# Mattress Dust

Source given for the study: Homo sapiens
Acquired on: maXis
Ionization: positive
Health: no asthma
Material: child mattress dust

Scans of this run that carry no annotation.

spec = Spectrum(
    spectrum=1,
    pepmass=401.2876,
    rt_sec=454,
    msms=[(401.2868, 14), (399.3066, 6), (283.2532, 4), (282.2507, 20), (281.2470, 100)]
)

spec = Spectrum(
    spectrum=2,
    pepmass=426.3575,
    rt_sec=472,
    msms=[(426.3549, 22), (322.3130, 8), (309.2677, 15), (308.2666, 35), (307.2632, 100), (95.0861, 8)]
)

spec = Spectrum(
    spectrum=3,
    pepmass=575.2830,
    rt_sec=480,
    msms=[(575.2844, 100), (455.3357, 11), (239.0858, 5), (177.1149, 7)]
)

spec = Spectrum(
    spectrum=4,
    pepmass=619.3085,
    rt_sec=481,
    msms=[(619.3088, 100), (617.3588, 3), (500.3668, 3), (499.3614, 6)]
)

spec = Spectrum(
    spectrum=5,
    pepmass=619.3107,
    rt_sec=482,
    msms=[(619.3094, 100), (539.3552, 3), (500.3634, 5), (499.3593, 11)]
)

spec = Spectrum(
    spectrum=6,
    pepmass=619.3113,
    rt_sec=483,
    msms=[(619.3123, 100), (617.3747, 1), (539.3762, 1), (539.3380, 2), (500.3672, 3), (499.3621, 8), (265.0960, 1)]
)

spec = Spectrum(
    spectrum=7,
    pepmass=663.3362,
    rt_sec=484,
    msms=[(663.3369, 100), (544.3890, 3), (543.3902, 5)]
)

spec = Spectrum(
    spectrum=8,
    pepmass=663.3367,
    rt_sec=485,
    msms=[(663.3361, 100), (661.4091, 2), (660.4147, 1), (563.3980, 1), (562.3970, 2), (561.3797, 1), (544.3845, 2), (543.3862, 4), (177.1092, 1)]
)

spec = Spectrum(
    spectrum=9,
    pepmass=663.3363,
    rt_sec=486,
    msms=[(663.3346, 100), (563.4070, 3), (544.3907, 2), (543.3918, 4)]
)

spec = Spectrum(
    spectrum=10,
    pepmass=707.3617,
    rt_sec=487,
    msms=[(707.3612, 100), (705.4109, 2), (608.4275, 2), (607.4328, 4), (606.4210, 4), (605.4205, 4), (588.4032, 2), (587.4160, 3)]
)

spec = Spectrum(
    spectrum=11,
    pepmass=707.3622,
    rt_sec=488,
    msms=[(707.3617, 100), (607.4331, 3), (606.4180, 4), (587.4092, 3), (133.0882, 4)]
)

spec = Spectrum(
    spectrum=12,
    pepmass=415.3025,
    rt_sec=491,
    msms=[(415.3018, 100), (413.1900, 12), (310.2856, 4), (309.2762, 9), (295.2646, 7), (281.2467, 6), (142.9348, 6), (132.1022, 6)]
)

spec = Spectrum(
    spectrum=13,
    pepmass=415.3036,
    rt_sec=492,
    msms=[(415.3028, 100), (413.1910, 15), (309.2797, 11), (295.2632, 4), (281.2507, 4), (142.9364, 4), (132.1023, 6)]
)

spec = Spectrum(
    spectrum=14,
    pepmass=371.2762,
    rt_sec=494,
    msms=[(371.2746, 100), (354.3355, 11), (311.3146, 7), (310.3091, 30), (309.2792, 10), (306.2744, 5), (283.2626, 9)]
)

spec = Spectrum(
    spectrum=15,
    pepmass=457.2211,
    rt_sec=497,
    msms=[(457.2202, 100), (378.2648, 2), (377.2613, 6), (275.1118, 2), (195.1204, 1), (142.9389, 16)]
)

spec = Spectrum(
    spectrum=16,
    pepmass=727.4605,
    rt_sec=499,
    msms=[(727.4616, 100), (641.3395, 2)]
)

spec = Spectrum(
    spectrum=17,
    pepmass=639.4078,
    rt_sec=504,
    msms=[(639.4092, 100), (553.2979, 3)]
)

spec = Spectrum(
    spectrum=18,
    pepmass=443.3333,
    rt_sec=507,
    msms=[(443.3328, 100), (247.2043, 8), (177.1113, 6), (165.0893, 6), (163.1143, 5), (149.1333, 8), (147.0787, 8), (121.0626, 16)]
)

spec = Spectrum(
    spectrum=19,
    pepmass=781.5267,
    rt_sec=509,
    msms=[(781.5259, 100)]
)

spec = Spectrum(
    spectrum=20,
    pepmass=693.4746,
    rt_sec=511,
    msms=[(693.4752, 100), (133.0862, 1)]
)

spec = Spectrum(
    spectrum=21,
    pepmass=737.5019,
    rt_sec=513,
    msms=[(737.5010, 100)]
)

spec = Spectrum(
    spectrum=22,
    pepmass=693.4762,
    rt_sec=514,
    msms=[(693.4755, 100)]
)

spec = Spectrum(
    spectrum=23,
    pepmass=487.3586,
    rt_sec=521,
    msms=[(487.3555, 100), (430.3188, 4), (429.3146, 7)]
)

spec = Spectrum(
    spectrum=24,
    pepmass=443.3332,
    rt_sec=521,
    msms=[(443.3328, 100), (386.2868, 5), (385.2856, 6), (324.2970, 4), (323.2937, 11), (135.0424, 6)]
)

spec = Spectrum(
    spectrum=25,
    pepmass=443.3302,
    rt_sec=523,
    msms=[(443.3327, 100), (385.2938, 6), (323.2933, 8), (311.2767, 4), (310.2821, 11), (309.2784, 80)]
)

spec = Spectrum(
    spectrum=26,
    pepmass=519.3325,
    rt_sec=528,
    msms=[(519.3325, 100), (517.3692, 39), (516.8315, 5), (377.2115, 5), (333.1820, 6), (177.1101, 7), (166.0889, 7), (162.9898, 6), (144.0762, 12), (133.0848, 11)]
)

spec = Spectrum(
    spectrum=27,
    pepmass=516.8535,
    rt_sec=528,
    msms=[(457.3129, 23), (377.2157, 31), (333.1855, 58), (289.1646, 36), (177.1136, 100), (166.0900, 31), (144.0774, 73), (133.0841, 71), (102.0650, 19)]
)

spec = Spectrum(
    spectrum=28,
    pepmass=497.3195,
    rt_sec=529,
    msms=[(497.3182, 100), (494.3109, 6), (481.2513, 12), (427.2050, 6), (377.2144, 8), (333.1878, 9), (221.1355, 5), (144.0741, 7), (133.0860, 5)]
)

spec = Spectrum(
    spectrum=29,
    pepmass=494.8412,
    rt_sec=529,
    msms=[(419.2239, 41), (377.2149, 53), (334.1837, 35), (333.1870, 74), (221.1360, 46), (188.1039, 41), (177.1102, 85), (144.0758, 41), (133.0876, 100)]
)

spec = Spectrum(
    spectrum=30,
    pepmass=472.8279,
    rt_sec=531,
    msms=[(471.2365, 100), (377.2091, 34), (333.1916, 26), (177.1125, 47), (166.0907, 19), (144.0777, 27), (142.9389, 18), (133.0869, 26)]
)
